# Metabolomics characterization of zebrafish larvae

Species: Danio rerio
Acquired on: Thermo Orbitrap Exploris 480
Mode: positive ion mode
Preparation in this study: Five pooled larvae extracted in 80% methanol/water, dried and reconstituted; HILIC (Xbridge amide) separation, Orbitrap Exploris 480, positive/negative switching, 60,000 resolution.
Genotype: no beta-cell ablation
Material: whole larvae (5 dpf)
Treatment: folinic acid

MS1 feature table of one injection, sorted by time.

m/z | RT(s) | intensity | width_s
105.068 | 458 | 9.3e4 | 5
158.117 | 458 | 8.8e4 | 5
563.978 | 458 | 8.2e4 | 5
627.063 | 458 | 8.1e4 | 5
328.125 | 458 | 7.6e4 | 3
419.189 | 458 | 7.1e4 | 4
280.092 | 459 | 7.0e5 | 5
109.081 | 459 | 6.4e5 | 5
296.066 | 459 | 5.4e5 | 5
539.017 | 459 | 4.3e5 | 5
79.043 | 459 | 3.4e5 | 7
515.213 | 459 | 2.8e5 | 3
391.183 | 459 | 2.3e5 | 5
385.220 | 459 | 1.6e5 | 5
152.071 | 459 | 1.5e5 | 5
538.014 | 459 | 1.2e5 | 7
218.114 | 459 | 1.0e5 | 3
424.193 | 459 | 9.7e4 | 5
611.067 | 459 | 8.1e4 | 4
224.128 | 459 | 7.8e4 | 9
441.111 | 459 | 7.4e5 | 5
84.044 | 459 | 6.2e5 | 2
166.115 | 459 | 4.2e5 | 5
181.106 | 459 | 3.8e5 | 5
367.149 | 459 | 3.8e5 | 5
166.102 | 459 | 3.5e5 | 5
332.145 | 459 | 3.0e5 | 5
121.069 | 459 | 2.4e5 | 7
189.123 | 459 | 2.1e5 | 6
454.136 | 459 | 1.9e5 | 5
296.091 | 459 | 1.8e5 | 4
183.128 | 459 | 1.6e5 | 5
377.167 | 459 | 1.5e5 | 6
152.057 | 459 | 1.3e5 | 7
125.000 | 459 | 1.3e5 | 5
425.045 | 459 | 1.2e5 | 7
366.145 | 459 | 8.3e4 | 5
180.103 | 459 | 8.2e4 | 3
165.111 | 459 | 7.5e4 | 3
147.067 | 460 | 3.2e5 | 8
